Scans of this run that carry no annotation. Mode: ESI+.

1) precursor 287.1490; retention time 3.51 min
Ion m/z,INTENSITY
59.0620,26
113.0581,65
113.0701,12
135.1177,27
148.1151,14
193.0017,28
252.1653,17
252.2036,40
269.1875,24
269.1978,24
270.1711,29
270.2178,14
270.2537,10
287.1466,100

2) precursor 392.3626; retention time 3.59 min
Ion m/z,INTENSITY
59.0633,37
71.0865,6
113.0630,19
113.1350,4
121.0282,6
149.0240,100
150.0276,43
167.0300,4
168.0372,11
198.0414,7
271.9394,5
280.1572,8
375.2006,6
392.3623,16

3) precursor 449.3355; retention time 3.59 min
Ion m/z,INTENSITY
59.0631,85
116.9682,18
129.0525,14
195.0346,35
195.0545,12
255.0055,16
267.2575,10
341.3071,14
342.3052,86
414.3211,34
414.3369,41
432.3244,36
432.3413,100
449.3349,87

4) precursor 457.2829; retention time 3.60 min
Ion m/z,INTENSITY
232.9840,2
314.9855,2
323.2257,100
341.2383,12
396.9879,3
397.2600,14
457.2835,74

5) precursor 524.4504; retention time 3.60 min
Ion m/z,INTENSITY
89.0628,7
104.1106,14
124.9987,7
133.0893,18
177.1142,8
184.0743,38
195.1182,7
339.2733,17
339.2918,38
381.3037,9
489.3242,10
507.4238,100
507.4646,5
524.4487,58

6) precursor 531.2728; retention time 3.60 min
Ion m/z,INTENSITY
119.0864,38
133.0646,15
195.0403,6
235.1425,6
243.1060,4
263.1248,7
307.1142,4
337.2142,3
397.2181,11
411.0229,4
411.1828,10
471.2066,3
471.2603,7
531.2699,100

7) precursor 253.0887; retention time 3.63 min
Ion m/z,INTENSITY
59.0629,44
88.9360,3
114.9521,2
116.9680,71
134.9781,6
152.9870,3
195.0364,100
253.0881,12

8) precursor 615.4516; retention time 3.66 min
Ion m/z,INTENSITY
89.0615,8
133.0851,10
177.1140,4
195.0443,3
265.1591,7
421.1638,3
459.9835,7
481.2101,27
495.2176,8
555.1995,2
555.2443,48
606.9401,18
607.4363,4
615.4555,100

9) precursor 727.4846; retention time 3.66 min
Ion m/z,INTENSITY
59.0622,12
368.2850,2
727.4831,100

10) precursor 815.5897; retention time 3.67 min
Ion m/z,INTENSITY
323.2257,28
341.2357,3
397.2622,10
415.2732,6
457.2825,100
663.5240,11
681.5349,11
755.5652,43
815.5880,93

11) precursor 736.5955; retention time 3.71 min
Ion m/z,INTENSITY
267.2675,8
268.2709,9
341.3033,37
342.3071,46
343.3101,28
359.3142,46
360.3178,69
361.3209,43
376.3412,26
377.3443,42
378.2885,100
378.3453,27
557.4413,92
736.5942,13

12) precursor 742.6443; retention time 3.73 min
Ion m/z,INTENSITY
157.0685,5
267.2731,5
341.3031,17
381.2989,54
382.3014,100
383.3027,98
384.3067,53
440.3388,6
441.3388,86
607.5613,24
690.5632,3
707.5963,95
707.6471,4
725.6078,18

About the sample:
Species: Mus musculus
Study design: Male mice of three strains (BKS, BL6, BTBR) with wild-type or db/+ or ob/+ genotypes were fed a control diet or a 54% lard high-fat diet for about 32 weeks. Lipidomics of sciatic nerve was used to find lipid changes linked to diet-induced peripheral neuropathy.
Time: 36 weeks of age
Method: QTOF positive mode
Treatment: high-fat diet (54% kcal lard)
Strain: BKS (C57BLKS/J)
Genotype: wild type
Material: sciatic nerve
Data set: Metabolomics Workbench ST000780 - GNPS - High fat diet and sciatic nerves functions
MassIVE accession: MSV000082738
